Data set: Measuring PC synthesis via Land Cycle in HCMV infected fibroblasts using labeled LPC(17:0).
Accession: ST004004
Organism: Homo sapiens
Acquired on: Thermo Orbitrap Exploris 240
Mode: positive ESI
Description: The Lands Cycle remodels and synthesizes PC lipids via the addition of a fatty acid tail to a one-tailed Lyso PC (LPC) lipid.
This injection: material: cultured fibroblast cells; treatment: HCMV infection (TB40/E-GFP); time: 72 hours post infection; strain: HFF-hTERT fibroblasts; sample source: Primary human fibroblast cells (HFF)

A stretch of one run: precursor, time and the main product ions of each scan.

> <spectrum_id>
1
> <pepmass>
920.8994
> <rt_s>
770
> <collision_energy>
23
- (102.128 100)
END

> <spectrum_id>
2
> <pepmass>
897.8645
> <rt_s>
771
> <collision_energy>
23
- (610.581 100)
- (584.565 36)
- (596.566 27)
- (598.581 24)
- (600.506 12)
- (582.551 12)
- (599.503 9)
- (624.596 9)
- (612.597 8)
- (570.548 7)
END

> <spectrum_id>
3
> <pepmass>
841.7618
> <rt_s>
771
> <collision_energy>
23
- (841.761 100)
- (573.521 1)
END

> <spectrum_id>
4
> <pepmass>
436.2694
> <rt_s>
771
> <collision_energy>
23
- (161.188 100)
- (71.945 98)
- (341.068 95)
- (72.004 94)
- (402.963 93)
- (132.902 91)
- (154.102 90)
- (59.014 88)
- (83.958 83)
END

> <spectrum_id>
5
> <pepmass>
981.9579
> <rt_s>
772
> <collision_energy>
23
- (897.791 100)
- (103.131 95)
- (630.557 65)
- (343.894 56)
- (467.253 56)
- (188.878 55)
- (966.909 54)
- (959.094 53)
- (307.266 52)
- (354.178 51)
END

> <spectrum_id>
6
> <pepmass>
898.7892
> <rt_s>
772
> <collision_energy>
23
- (898.792 100)
- (611.585 28)
- (610.581 14)
- (601.517 11)
- (597.568 8)
- (585.569 8)
- (599.503 8)
- (599.584 6)
- (584.567 6)
- (596.567 5)
END

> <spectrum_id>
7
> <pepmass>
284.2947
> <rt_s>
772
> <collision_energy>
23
- (284.295 100)
END

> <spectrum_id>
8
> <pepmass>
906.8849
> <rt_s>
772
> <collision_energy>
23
- (607.556 100)
- (605.545 80)
- (606.553 80)
- (604.536 48)
- (619.559 47)
- (621.574 37)
- (618.554 36)
- (593.543 36)
- (592.538 29)
- (355.071 28)
END

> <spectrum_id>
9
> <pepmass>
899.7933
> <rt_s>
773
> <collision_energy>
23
- (899.796 100)
- (611.585 16)
- (612.589 15)
- (602.521 9)
- (600.506 6)
- (601.516 6)
- (610.581 5)
- (586.572 5)
- (597.569 5)
- (599.585 5)
END

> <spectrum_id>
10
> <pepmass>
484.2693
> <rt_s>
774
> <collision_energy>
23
- (484.275 100)
- (467.357 17)
- (399.178 16)
- (133.086 12)
- (89.060 10)
- (202.066 10)
- (327.200 9)
- (107.967 9)
- (320.090 8)
- (83.868 7)
END

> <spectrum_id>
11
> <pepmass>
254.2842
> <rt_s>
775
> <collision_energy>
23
- (254.284 100)
- (78.943 1)
- (52.954 1)
- (126.846 1)
- (60.013 1)
END

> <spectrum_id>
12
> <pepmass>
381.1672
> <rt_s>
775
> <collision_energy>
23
- (381.167 100)
- (79.892 1)
- (186.987 1)
- (366.883 1)
- (295.014 1)
END

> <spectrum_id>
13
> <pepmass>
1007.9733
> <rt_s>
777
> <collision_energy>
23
- (278.168 100)
- (398.391 97)
- (268.924 97)
- (207.976 96)
- (511.366 95)
- (991.634 95)
- (699.545 95)
- (112.140 90)
- (253.137 87)
END

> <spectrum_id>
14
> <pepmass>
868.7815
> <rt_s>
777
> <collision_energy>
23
- (868.781 100)
- (581.542 4)
- (580.539 3)
- (579.533 1)
END

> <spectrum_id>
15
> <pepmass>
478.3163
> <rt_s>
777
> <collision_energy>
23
- (104.792 100)
- (253.143 99)
- (82.444 97)
- (317.050 96)
- (148.362 91)
END

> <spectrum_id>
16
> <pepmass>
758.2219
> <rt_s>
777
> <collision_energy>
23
- (299.062 100)
- (429.088 57)
- (503.108 47)
- (415.036 36)
- (355.070 34)
- (359.029 33)
- (281.051 28)
- (239.095 17)
- (184.073 14)
- (221.084 12)
END

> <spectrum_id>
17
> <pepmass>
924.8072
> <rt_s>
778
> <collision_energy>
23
- (924.807 100)
- (637.600 9)
- (625.600 7)
- (611.584 7)
- (636.598 6)
- (610.581 5)
- (597.570 4)
- (639.617 4)
- (624.596 3)
- (583.554 3)
END

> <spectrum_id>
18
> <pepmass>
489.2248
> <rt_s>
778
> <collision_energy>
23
- (489.225 100)
- (377.188 2)
- (433.253 2)
- (282.783 1)
- (231.210 1)
- (91.072 1)
END

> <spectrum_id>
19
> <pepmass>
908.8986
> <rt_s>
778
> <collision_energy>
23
- (102.128 100)
END

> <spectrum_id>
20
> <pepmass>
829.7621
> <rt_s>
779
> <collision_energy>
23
- (829.761 100)
- (537.524 1)
END

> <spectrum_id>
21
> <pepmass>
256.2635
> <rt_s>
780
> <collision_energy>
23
- (256.263 100)
END

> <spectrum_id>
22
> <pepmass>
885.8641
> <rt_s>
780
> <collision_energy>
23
- (598.581 100)
- (584.566 56)
- (601.515 27)
- (615.532 17)
- (570.551 14)
- (612.597 13)
- (629.546 9)
- (579.535 6)
- (593.551 4)
END

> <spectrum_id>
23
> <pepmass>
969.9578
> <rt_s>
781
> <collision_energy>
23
- (102.128 100)
- (885.789 13)
- (259.242 7)
- (324.672 4)
- (123.944 4)
- (917.936 4)
- (514.678 4)
- (103.131 4)
- (104.867 3)
- (127.993 3)
END

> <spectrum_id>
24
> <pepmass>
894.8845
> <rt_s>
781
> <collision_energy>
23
- (597.488 100)
- (599.504 92)
- (607.558 55)
- (102.128 36)
- (606.553 35)
- (619.643 26)
- (94.900 22)
- (639.828 22)
- (241.746 22)
- (345.950 22)
END

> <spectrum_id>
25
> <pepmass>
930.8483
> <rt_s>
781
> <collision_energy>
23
- (643.566 100)
- (631.562 84)
- (579.535 67)
- (930.840 62)
- (629.550 54)
- (633.583 40)
- (657.583 27)
- (593.549 25)
- (617.549 25)
- (552.046 21)
END

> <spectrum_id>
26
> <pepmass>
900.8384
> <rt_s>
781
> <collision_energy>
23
- (601.517 100)
- (603.533 72)
- (563.539 59)
- (615.569 25)
- (599.504 19)
- (627.536 12)
- (602.523 11)
- (549.525 9)
- (604.539 6)
- (883.773 6)
END

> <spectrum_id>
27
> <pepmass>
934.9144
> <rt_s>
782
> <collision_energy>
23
- (102.128 100)
END

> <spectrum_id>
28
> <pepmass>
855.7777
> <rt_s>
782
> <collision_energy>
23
- (855.778 100)
END

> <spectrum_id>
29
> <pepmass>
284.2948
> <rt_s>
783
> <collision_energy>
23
- (284.295 100)
END

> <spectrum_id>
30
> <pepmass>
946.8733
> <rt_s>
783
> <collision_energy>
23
- (102.128 100)
- (647.589 15)
- (661.605 14)
- (633.574 10)
- (646.585 10)
- (605.545 8)
- (632.569 7)
- (660.603 7)
- (659.593 6)
- (604.539 6)
END
